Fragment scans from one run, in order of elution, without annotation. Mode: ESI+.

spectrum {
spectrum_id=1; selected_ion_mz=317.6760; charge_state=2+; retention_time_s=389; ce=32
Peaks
#1 56.8344	21
#2 69.0702	26
#3 84.0451	35
#4 110.0713	100
#5 156.0782	69
#6 221.1062	51
#7 249.0996	99
#8 267.1091	82
#9 291.1642	31
#10 297.1856	56
#11 299.1991	42
#12 299.6687	34
#13 315.1971	59
#14 333.2042	26
#15 579.6259	30
}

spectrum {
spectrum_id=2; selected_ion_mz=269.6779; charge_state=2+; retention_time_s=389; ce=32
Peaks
#1 50.9367	28
#2 81.0701	30
#3 84.0809	74
#4 99.0806	36
#5 112.1123	38
#6 156.0773	33
#7 211.0979	42
#8 241.9578	37
#9 251.2003	31
#10 260.7119	37
#11 306.4776	26
#12 436.3101	40
#13 463.3149	100
#14 464.3175	27
}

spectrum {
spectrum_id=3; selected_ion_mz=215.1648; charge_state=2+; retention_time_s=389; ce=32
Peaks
#1 55.0546	15
#2 69.0701	12
#3 72.0808	9
#4 84.0810	27
#5 84.9598	11
#6 99.0805	12
#7 114.1028	30
#8 117.0922	11
#9 123.0909	8
#10 124.0994	8
#11 127.1235	12
#12 129.1384	9
#13 130.0995	8
#14 131.1081	8
#15 131.1291	10
#16 145.1230	27
#17 152.1310	20
#18 159.1199	28
#19 166.1276	37
#20 168.9256	14
#21 180.1262	15
#22 182.9028	15
#23 182.9418	21
#24 184.9134	10
#25 185.1478	9
#26 186.9325	14
#27 187.0259	9
#28 200.9483	10
#29 200.9846	8
#30 201.0426	14
#31 201.1672	19
#32 201.6720	8
#33 206.1557	9
#34 215.1654	100
#35 412.2954	35
#36 413.3020	10
}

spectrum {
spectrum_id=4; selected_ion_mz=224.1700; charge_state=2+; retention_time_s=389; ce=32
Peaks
#1 159.1198	3
#2 168.1257	10
#3 175.1351	5
#4 208.0329	7
#5 215.1651	11
#6 224.1706	33
#7 226.0436	100
#8 227.0410	13
#9 228.0226	9
#10 430.3049	3
}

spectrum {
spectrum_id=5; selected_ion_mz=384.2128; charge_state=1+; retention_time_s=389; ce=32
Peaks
#1 64.8910	12
#2 70.0655	28
#3 81.0702	14
#4 84.0819	17
#5 110.0715	33
#6 302.7516	15
#7 375.2087	37
#8 384.2144	100
}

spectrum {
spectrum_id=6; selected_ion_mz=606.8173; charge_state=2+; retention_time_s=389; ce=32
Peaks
#1 84.0443	53
#2 84.0807	49
#3 86.0968	63
#4 87.0553	13
#5 98.0960	10
#6 101.0712	21
#7 110.0716	100
#8 129.0679	14
#9 129.1027	66
#10 130.0505	24
#11 136.0754	41
#12 147.0771	34
#13 157.0989	17
#14 185.0921	10
#15 187.1446	14
#16 195.0862	14
#17 199.1441	20
#18 201.1245	12
#19 209.1300	53
#20 223.1061	10
#21 227.1395	12
#22 243.1372	11
#23 253.1202	11
#24 271.1288	10
#25 444.2885	15
#26 570.2794	14
#27 588.3019	11
#28 589.3018	18
#29 589.8027	11
#30 597.8136	53
#31 598.3055	31
#32 602.8199	10
#33 681.6407	93
#34 681.9570	62
#35 719.6555	12
#36 744.3406	10
}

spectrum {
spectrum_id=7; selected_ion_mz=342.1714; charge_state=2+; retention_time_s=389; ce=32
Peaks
#1 86.0964	42
#2 88.0394	8
#3 110.0715	37
#4 141.1020	9
#5 156.0769	84
#6 156.1010	7
#7 157.0802	5
#8 159.0776	4
#9 183.1119	9
#10 187.0724	5
#11 201.1235	100
#12 202.1273	8
#13 229.1190	9
#14 269.1623	8
#15 324.6517	4
#16 340.1938	6
#17 455.2238	26
#18 456.2264	4
}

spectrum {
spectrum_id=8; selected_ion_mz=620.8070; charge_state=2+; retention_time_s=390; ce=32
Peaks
#1 86.0965	67
#2 101.0713	40
#3 102.0553	29
#4 110.0716	100
#5 126.0554	17
#6 129.0663	14
#7 129.1024	66
#8 130.0498	10
#9 132.1027	16
#10 136.0756	28
#11 144.0654	15
#12 147.0767	27
#13 185.1651	12
#14 186.0795	10
#15 201.1241	21
#16 213.0975	21
#17 216.0993	11
#18 226.1202	9
#19 274.0941	11
#20 477.2429	18
#21 576.3112	19
#22 613.9055	10
#23 617.1064	10
#24 617.3351	24
#25 617.5088	24
#26 617.7109	15
#27 617.9051	12
#28 680.3594	10
#29 691.3372	26
#30 714.3683	10
#31 732.3715	18
#32 751.3765	11
#33 754.1071	12
#34 754.3755	9
#35 802.4092	10
#36 1028.5157	13
}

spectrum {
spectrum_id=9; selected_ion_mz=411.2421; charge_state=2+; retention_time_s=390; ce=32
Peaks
#1 74.0603	38
#2 84.0444	30
#3 84.0807	62
#4 110.0708	100
#5 129.1019	26
#6 136.0747	29
#7 279.8822	22
#8 346.3672	21
#9 359.9187	25
#10 401.7203	25
#11 402.2358	52
#12 402.7314	36
#13 411.2472	88
#14 442.9657	24
#15 450.2258	25
}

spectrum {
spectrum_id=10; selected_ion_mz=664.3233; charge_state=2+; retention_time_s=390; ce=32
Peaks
#1 93.0446	3
#2 110.0715	74
#3 111.0755	3
#4 112.0868	3
#5 115.0506	4
#6 129.1016	4
#7 130.0659	4
#8 138.0690	2
#9 156.0771	6
#10 157.0595	4
#11 159.0924	7
#12 166.0627	2
#13 195.0873	4
#14 202.0831	7
#15 213.0983	36
#16 214.1016	2
#17 237.1349	3
#18 312.1675	3
#19 612.8137	3
#20 626.8064	9
#21 627.3063	5
#22 652.8543	3
#23 653.1080	4
#24 653.3569	3
#25 655.3180	4
#26 655.8156	3
#27 664.3239	100
#28 717.3120	4
#29 830.3882	3
#30 988.4830	4
#31 1016.4790	7
#32 1017.4794	3
#33 1087.5551	9
#34 1088.5596	4
#35 1115.5477	13
#36 1116.5337	6
}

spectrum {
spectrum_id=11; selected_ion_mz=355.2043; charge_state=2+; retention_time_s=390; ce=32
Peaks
#1 56.0498	20
#2 70.0658	5
#3 74.0602	100
#4 84.0444	58
#5 84.0808	9
#6 86.0977	6
#7 102.0546	7
#8 110.0714	12
#9 120.0806	6
#10 129.1026	6
#11 135.6893	5
#12 140.0710	17
#13 168.0657	11
#14 185.0919	13
#15 203.1028	36
#16 231.0975	14
#17 288.1930	14
#18 288.6958	8
#19 315.6726	9
#20 346.2000	17
#21 346.7064	7
#22 350.2282	8
#23 366.2097	6
#24 369.7436	5
#25 434.2873	16
#26 461.3052	9
#27 479.3124	80
#28 480.3135	19
#29 590.3392	20
#30 608.3541	53
#31 609.3523	21
}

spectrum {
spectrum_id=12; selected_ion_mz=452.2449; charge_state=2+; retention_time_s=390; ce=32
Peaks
#1 70.0654	23
#2 81.0703	5
#3 84.0809	38
#4 88.0396	10
#5 105.0688	3
#6 110.0715	28
#7 129.1022	56
#8 130.1048	3
#9 134.0448	19
#10 136.0878	3
#11 195.0891	8
#12 205.6217	3
#13 226.1528	4
#14 262.1437	4
#15 277.1418	7
#16 297.1868	6
#17 315.1966	6
#18 367.7130	3
#19 376.7238	3
#20 385.7234	5
#21 406.2530	3
#22 416.2166	7
#23 424.2553	14
#24 425.2438	4
#25 434.2333	10
#26 434.7289	10
#27 442.2693	35
#28 443.2403	84
#29 443.7383	32
#30 452.2458	100
#31 460.2857	15
#32 493.7408	7
#33 494.2406	3
#34 509.2677	5
#35 527.2868	10
#36 553.2606	6
}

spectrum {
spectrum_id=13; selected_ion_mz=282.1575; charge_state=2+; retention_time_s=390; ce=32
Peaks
#1 74.0593	10
#2 82.9525	11
#3 110.0711	21
#4 112.8607	10
#5 144.4836	10
#6 156.0770	32
#7 195.0867	23
#8 213.0970	35
#9 213.8870	11
#10 221.9826	10
#11 223.0939	74
#12 225.8888	10
#13 236.1661	9
#14 249.9794	15
#15 253.8804	33
#16 267.9891	26
#17 284.0300	21
#18 285.0136	14
#19 297.1867	18
#20 300.0621	100
#21 402.5258	11
#22 423.2520	11
}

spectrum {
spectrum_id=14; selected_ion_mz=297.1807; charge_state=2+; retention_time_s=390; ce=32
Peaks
#1 87.0555	4
#2 226.6487	9
#3 235.6544	3
#4 258.6591	4
#5 265.0179	7
#6 281.0507	22
#7 283.0303	20
#8 299.0615	100
#9 300.0622	8
#10 415.2942	3
#11 479.3097	3
}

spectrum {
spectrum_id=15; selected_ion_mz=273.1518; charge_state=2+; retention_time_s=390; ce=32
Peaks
#1 67.9354	6
#2 84.0806	8
#3 110.0714	14
#4 156.0764	15
#5 164.8976	7
#6 167.0926	7
#7 190.2109	5
#8 202.8728	9
#9 202.9117	58
#10 213.0982	20
#11 216.8894	11
#12 218.8671	15
#13 220.4711	5
#14 220.8822	22
#15 230.9072	19
#16 240.8928	15
#17 258.9008	100
#18 259.9020	7
#19 264.1472	7
#20 297.1884	7
#21 304.2552	6
#22 315.1980	7
}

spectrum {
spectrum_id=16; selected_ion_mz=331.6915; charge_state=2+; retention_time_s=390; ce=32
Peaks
#1 70.0650	25
#2 72.0808	53
#3 84.0457	24
#4 93.0860	20
#5 102.0531	20
#6 110.0710	59
#7 163.3816	20
#8 175.1192	29
#9 308.6887	22
#10 312.1745	100
#11 313.1825	25
#12 315.1950	49
#13 322.6913	25
#14 331.6942	42
#15 398.0661	23
#16 575.8914	24
}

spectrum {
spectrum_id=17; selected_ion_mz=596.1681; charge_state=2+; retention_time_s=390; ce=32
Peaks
#1 84.0445	24
#2 84.0806	15
#3 86.0968	28
#4 98.0973	4
#5 101.0715	10
#6 110.0714	37
#7 111.0745	4
#8 120.0809	6
#9 129.0673	4
#10 129.1023	22
#11 130.0507	8
#12 136.0754	13
#13 147.0768	8
#14 185.0932	4
#15 185.1665	6
#16 186.0845	4
#17 195.0841	3
#18 199.1452	7
#19 201.1228	5
#20 204.0917	3
#21 209.1297	13
#22 216.0997	3
#23 223.1093	5
#24 227.1396	7
#25 235.1157	3
#26 251.1124	3
#27 462.2919	4
#28 543.6188	3
#29 596.1662	100
#30 681.6378	7
#31 681.9645	11
#32 682.2964	6
#33 719.3427	3
#34 751.3692	4
#35 1169.3483	24
#36 1170.3363	15
}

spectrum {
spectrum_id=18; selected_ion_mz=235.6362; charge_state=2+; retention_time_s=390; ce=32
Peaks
#1 73.4719	31
#2 110.0714	31
#3 113.5703	44
#4 145.9672	34
#5 148.5920	100
#6 155.6000	77
#7 160.5923	53
#8 172.9540	29
#9 207.0570	39
#10 220.9877	37
#11 221.9801	48
#12 226.6513	29
}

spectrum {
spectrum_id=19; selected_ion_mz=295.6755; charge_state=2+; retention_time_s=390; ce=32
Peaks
#1 84.0448	51
#2 84.0808	16
#3 130.0500	100
#4 140.7975	12
#5 145.1401	12
#6 148.0595	23
#7 185.0629	14
#8 190.8744	25
#9 208.8839	29
#10 218.8677	28
#11 225.8854	15
#12 236.8790	43
#13 248.9059	16
#14 250.8946	37
#15 251.8663	14
#16 254.8853	19
#17 262.8933	16
#18 268.9026	24
#19 269.8732	16
#20 281.9107	25
#21 415.2963	57
}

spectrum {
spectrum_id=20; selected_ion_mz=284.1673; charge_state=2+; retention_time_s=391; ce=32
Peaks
#1 60.0447	25
#2 73.1501	14
#3 76.8549	15
#4 95.0851	26
#5 100.1115	49
#6 110.0717	22
#7 129.6451	16
#8 138.0535	17
#9 141.0921	22
#10 149.8488	16
#11 156.0762	19
#12 188.0678	100
#13 234.1472	15
#14 257.1531	41
#15 266.1596	50
#16 274.6720	39
#17 275.1696	23
#18 286.0108	29
#19 302.0604	24
#20 317.8659	17
}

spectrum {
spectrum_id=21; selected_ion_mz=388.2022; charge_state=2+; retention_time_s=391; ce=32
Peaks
#1 70.0654	18
#2 72.0806	16
#3 84.0441	8
#4 84.0806	33
#5 86.0960	7
#6 91.0552	4
#7 93.0702	4
#8 103.0549	6
#9 110.0713	49
#10 120.0808	100
#11 121.0847	6
#12 129.1022	25
#13 130.0862	5
#14 136.0759	13
#15 139.0845	5
#16 158.1173	6
#17 182.0806	9
#18 235.1204	5
#19 315.1977	9
#20 318.8291	5
#21 319.1375	5
#22 351.1773	6
#23 416.2504	9
#24 461.9026	6
#25 462.2448	6
#26 462.5768	9
#27 462.9106	7
#28 526.2437	5
#29 755.3952	5
}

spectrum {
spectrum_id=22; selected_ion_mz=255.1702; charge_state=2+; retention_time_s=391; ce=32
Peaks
#1 70.0657	8
#2 112.0875	11
#3 159.1198	11
#4 168.1262	18
#5 214.6601	11
#6 215.1657	34
#7 224.1712	26
#8 228.1568	13
#9 237.1592	100
#10 237.6636	20
#11 240.9391	10
#12 246.1667	35
#13 282.8744	9
#14 302.7751	10
#15 435.3844	11
}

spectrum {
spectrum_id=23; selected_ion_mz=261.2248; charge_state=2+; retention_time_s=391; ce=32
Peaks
#1 58.0654	18
#2 79.0542	4
#3 81.0695	10
#4 84.0809	25
#5 85.0282	4
#6 86.0311	5
#7 98.0964	4
#8 112.1120	26
#9 143.0859	8
#10 144.1302	4
#11 156.9620	6
#12 157.1034	4
#13 174.9724	22
#14 183.1163	7
#15 189.1281	4
#16 199.0104	5
#17 201.0428	5
#18 202.1606	6
#19 203.1048	16
#20 212.9895	6
#21 215.1767	9
#22 216.1366	4
#23 219.0138	10
#24 224.1839	6
#25 225.1253	4
#26 237.0228	7
#27 243.1376	8
#28 252.2051	9
#29 252.7115	100
#30 253.2130	33
#31 261.2285	67
#32 279.0711	4
#33 303.2291	5
#34 393.3096	28
#35 394.3159	4
#36 464.3865	9
}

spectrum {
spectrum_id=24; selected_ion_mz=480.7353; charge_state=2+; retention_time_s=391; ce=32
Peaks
#1 84.0809	5
#2 120.0658	3
#3 120.0883	3
#4 187.1067	3
#5 192.1379	3
#6 223.1463	3
#7 224.1477	4
#8 237.1598	10
#9 238.1634	13
#10 333.2216	4
#11 350.2282	6
#12 351.2365	12
#13 417.2845	6
#14 434.2903	7
#15 435.2935	100
#16 436.3015	11
#17 462.3022	4
}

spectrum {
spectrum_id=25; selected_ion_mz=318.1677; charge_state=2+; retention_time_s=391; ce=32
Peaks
#1 59.2606	7
#2 67.2525	8
#3 77.3749	7
#4 81.0700	11
#5 84.0445	23
#6 85.0288	12
#7 85.4053	7
#8 102.0551	10
#9 110.0716	84
#10 111.0775	7
#11 151.3382	7
#12 156.0770	66
#13 166.0601	7
#14 176.0827	24
#15 201.1294	10
#16 217.1214	7
#17 218.8692	13
#18 221.1049	57
#19 249.0971	93
#20 250.0979	8
#21 267.1084	100
#22 268.1097	11
#23 279.1757	16
#24 285.1203	12
#25 290.1691	9
#26 291.1516	9
#27 297.1836	71
#28 298.1856	12
#29 300.1581	13
#30 300.6648	8
#31 309.1633	8
#32 315.1956	57
#33 316.1953	10
#34 318.1646	29
#35 333.2096	20
#36 412.6154	7
}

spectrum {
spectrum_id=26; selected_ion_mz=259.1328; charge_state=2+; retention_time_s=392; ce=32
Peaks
#1 52.2498	8
#2 84.0805	44
#3 121.0712	9
#4 127.0496	13
#5 130.0859	11
#6 143.2607	9
#7 164.8997	17
#8 183.9136	20
#9 202.9133	13
#10 203.9367	11
#11 207.6011	9
#12 212.9467	18
#13 218.8673	36
#14 219.6184	19
#15 226.6495	13
#16 227.6175	56
#17 227.9377	15
#18 228.1202	15
#19 228.6246	49
#20 236.1091	9
#21 236.6223	64
#22 237.1212	17
#23 241.1231	16
#24 241.6190	18
#25 244.9263	18
#26 250.1276	64
#27 250.6255	15
#28 250.6918	10
#29 259.1324	100
}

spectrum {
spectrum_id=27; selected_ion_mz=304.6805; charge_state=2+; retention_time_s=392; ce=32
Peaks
#1 67.9566	13
#2 71.1315	13
#3 81.0700	45
#4 84.0447	71
#5 84.0814	26
#6 85.0284	15
#7 99.0804	33
#8 102.2592	12
#9 130.0500	100
#10 148.0610	15
#11 202.8726	30
#12 215.1285	34
#13 216.8899	17
#14 218.8670	78
#15 220.8844	35
#16 259.1402	15
#17 272.6740	32
#18 286.6746	29
#19 295.6778	15
#20 415.2966	46
#21 416.2997	21
#22 433.3083	18
#23 447.4320	13
#24 492.2755	29
#25 493.2884	20
}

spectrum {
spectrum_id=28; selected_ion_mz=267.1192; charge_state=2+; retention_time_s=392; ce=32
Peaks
#1 54.3001	4
#2 54.3271	5
#3 59.4999	5
#4 78.8284	5
#5 81.0695	7
#6 84.0814	12
#7 110.0707	9
#8 120.0798	12
#9 124.8436	5
#10 156.0782	8
#11 179.1024	5
#12 209.0786	13
#13 217.0998	6
#14 221.1037	7
#15 222.9900	6
#16 226.1069	8
#17 235.1069	9
#18 249.1010	21
#19 267.1196	100
}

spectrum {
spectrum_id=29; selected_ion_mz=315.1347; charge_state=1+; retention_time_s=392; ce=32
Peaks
#1 154.0480	2
#2 185.0712	4
#3 283.0496	3
#4 285.0211	2
#5 297.1191	3
#6 297.1872	3
#7 301.0581	14
#8 315.1331	100
}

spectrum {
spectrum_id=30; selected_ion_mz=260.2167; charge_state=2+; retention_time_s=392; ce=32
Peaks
#1 58.0657	12
#2 81.0699	13
#3 83.0857	8
#4 84.0807	23
#5 85.0284	100
#6 112.1118	38
#7 116.5465	8
#8 121.0896	8
#9 168.9252	19
#10 174.9733	12
#11 183.7928	7
#12 183.9128	35
#13 185.9280	28
#14 201.1131	33
#15 201.6585	47
#16 201.9248	13
#17 202.1628	8
#18 203.9390	25
#19 210.1737	25
#20 213.9201	16
#21 213.9633	36
#22 219.0142	8
#23 219.8715	11
#24 221.9425	7
#25 227.9389	30
#26 229.1264	10
#27 231.9716	22
#28 237.1259	12
#29 250.6314	11
#30 251.1249	12
#31 251.7034	53
#32 252.2082	22
#33 252.7119	14
#34 302.7864	10
#35 391.3002	17
#36 392.3017	9
}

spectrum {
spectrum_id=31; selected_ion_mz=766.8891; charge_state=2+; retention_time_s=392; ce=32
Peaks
#1 110.0716	100
#2 120.0810	16
#3 126.0556	6
#4 129.1020	54
#5 130.0512	9
#6 136.0766	18
#7 138.0552	6
#8 147.0781	6
#9 186.0802	9
#10 209.1399	10
#11 225.0960	7
#12 243.1372	6
#13 253.1012	6
#14 301.1297	6
#15 358.1603	6
#16 444.2838	15
#17 445.2898	12
#18 647.3111	9
#19 714.3424	8
#20 757.8832	14
#21 758.3872	8
#22 760.0301	33
#23 760.3718	22
#24 760.6736	10
}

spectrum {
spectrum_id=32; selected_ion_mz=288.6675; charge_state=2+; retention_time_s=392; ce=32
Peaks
#1 61.3634	17
#2 81.0702	37
#3 84.0814	30
#4 88.0394	58
#5 99.0447	30
#6 99.0811	23
#7 102.8201	15
#8 116.0356	22
#9 134.0448	100
#10 172.2772	15
#11 199.1461	16
#12 209.6109	17
#13 212.1564	23
#14 226.6489	37
#15 247.6552	40
#16 256.6646	23
#17 265.1913	21
#18 415.2953	94
#19 416.3009	28
#20 519.2889	16
}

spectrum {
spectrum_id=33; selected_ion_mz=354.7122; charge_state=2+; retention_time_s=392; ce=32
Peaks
#1 64.9710	5
#2 84.0440	10
#3 84.0806	8
#4 110.0720	21
#5 138.6321	5
#6 247.1821	9
#7 256.1859	17
#8 256.6853	7
#9 265.1895	31
#10 279.1895	12
#11 279.6828	6
#12 288.1938	100
#13 288.6987	27
#14 345.7084	29
#15 354.7139	44
}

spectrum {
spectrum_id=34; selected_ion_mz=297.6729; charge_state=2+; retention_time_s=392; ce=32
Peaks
#1 70.0291	7
#2 73.0470	12
#3 81.0701	15
#4 84.0812	8
#5 87.0553	23
#6 88.0399	17
#7 99.0081	13
#8 99.0812	12
#9 134.0458	14
#10 139.0876	6
#11 225.0432	9
#12 226.6492	42
#13 227.1495	10
#14 227.6560	17
#15 235.6563	16
#16 236.1605	7
#17 241.6533	6
#18 247.6556	8
#19 249.6537	9
#20 250.1495	9
#21 258.6561	19
#22 259.1601	7
#23 265.0190	22
#24 267.0020	13
#25 281.0506	73
#26 282.0514	23
#27 283.0302	69
#28 283.0972	6
#29 284.0321	13
#30 285.0435	6
#31 288.6695	6
#32 300.0628	100
#33 415.2973	21
#34 416.2918	7
#35 479.3121	19
#36 481.3282	6
}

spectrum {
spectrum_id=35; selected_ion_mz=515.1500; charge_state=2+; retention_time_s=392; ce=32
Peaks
#1 74.0598	14
#2 83.0598	7
#3 84.0444	75
#4 84.0808	38
#5 86.0964	34
#6 87.1072	7
#7 88.0394	32
#8 93.0446	8
#9 95.0608	7
#10 101.0705	18
#11 110.0714	100
#12 129.0664	14
#13 129.1026	31
#14 136.0538	9
#15 136.0755	70
#16 159.0770	25
#17 165.0546	8
#18 166.0598	7
#19 182.0811	24
#20 187.0733	7
#21 187.1429	8
#22 201.1234	33
#23 203.0997	8
#24 301.1278	8
#25 315.1962	7
#26 352.1584	9
#27 457.2571	11
#28 460.2734	12
#29 612.2903	10
#30 618.2941	12
#31 623.9750	13
#32 624.2941	14
#33 636.3008	8
#34 653.3423	7
#35 1007.3040	18
#36 1008.3206	8
}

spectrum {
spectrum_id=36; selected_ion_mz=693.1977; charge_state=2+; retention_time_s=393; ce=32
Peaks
#1 101.0700	17
#2 105.0661	7
#3 110.0713	83
#4 120.0806	27
#5 129.1025	48
#6 136.0754	14
#7 141.1017	6
#8 147.0753	9
#9 186.0776	6
#10 187.1435	16
#11 201.1228	18
#12 216.0958	10
#13 223.1073	12
#14 229.1178	6
#15 302.7939	6
#16 615.9767	9
#17 621.6455	12
#18 621.9891	10
#19 647.5742	11
#20 647.8198	10
#21 648.0562	7
#22 652.0799	7
#23 652.3248	10
#24 681.8360	6
#25 686.3499	11
#26 686.6855	8
#27 688.3519	8
#28 688.5947	6
#29 688.8405	9
#30 931.9592	6
#31 1328.3676	7
#32 1345.3529	13
#33 1346.3627	6
#34 1362.7151	7
#35 1363.3738	100
#36 1364.3723	50
}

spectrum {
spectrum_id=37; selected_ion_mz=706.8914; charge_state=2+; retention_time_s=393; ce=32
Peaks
#1 101.0709	2
#2 102.0548	4
#3 129.0667	2
#4 129.1023	44
#5 130.0498	6
#6 147.0764	10
#7 185.1651	2
#8 186.1242	5
#9 195.1147	2
#10 197.1656	2
#11 216.0976	5
#12 240.1340	8
#13 260.1603	5
#14 329.1832	2
#15 470.2155	3
#16 472.2504	2
#17 475.2502	2
#18 514.3040	2
#19 555.3129	2
#20 565.2989	7
#21 583.3092	10
#22 584.3168	2
#23 585.3361	4
#24 619.8671	3
#25 633.8585	2
#26 654.3732	4
#27 660.3605	4
#28 682.3749	7
#29 684.4066	2
#30 697.8968	2
#31 698.3871	2
#32 706.8930	100
#33 731.4048	7
#34 753.4139	3
#35 830.4769	4
#36 943.5473	2
}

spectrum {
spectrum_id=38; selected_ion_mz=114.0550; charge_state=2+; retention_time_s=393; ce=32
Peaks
#1 55.0184	19
#2 68.0495	49
#3 69.0701	36
#4 71.0327	8
#5 72.0442	19
#6 77.2890	9
#7 79.0548	47
#8 82.0288	100
#9 86.0601	36
#10 86.0716	58
#11 86.0964	12
#12 96.0437	16
#13 96.0809	28
#14 97.0123	10
#15 97.0650	18
#16 104.0818	9
#17 114.0532	94
#18 214.1390	9
}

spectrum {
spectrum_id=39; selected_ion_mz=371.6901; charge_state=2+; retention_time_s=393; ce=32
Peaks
#1 72.0808	27
#2 84.0444	77
#3 86.0964	40
#4 88.0396	7
#5 101.0710	6
#6 113.1155	3
#7 118.0860	9
#8 129.0660	87
#9 129.1007	4
#10 130.0678	4
#11 132.1021	45
#12 139.0867	3
#13 167.0824	5
#14 195.0770	18
#15 197.1288	15
#16 212.1029	37
#17 213.1037	4
#18 223.0709	10
#19 227.1380	5
#20 228.1413	7
#21 238.1192	6
#22 240.0413	4
#23 240.0977	100
#24 241.0984	12
#25 243.1343	23
#26 302.7731	3
#27 308.1622	7
#28 354.1633	14
}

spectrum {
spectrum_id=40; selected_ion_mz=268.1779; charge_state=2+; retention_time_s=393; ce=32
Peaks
#1 110.0714	10
#2 227.1655	6
#3 236.1702	29
#4 236.6722	10
#5 245.1753	100
#6 245.6765	27
#7 268.1777	34
}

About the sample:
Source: Homo sapiens
Acquired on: Thermo Q Exactive HF-X Orbitrap
Sample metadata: material: seminal plasma; birth outcome: Not-live birth; clinical group: normal semen quality; seminal quality: NSQ; chromatography: Reversed phase; Acquity UPLC HSS T3 C18 (100 x 2.1mm, 1.8um)
Project: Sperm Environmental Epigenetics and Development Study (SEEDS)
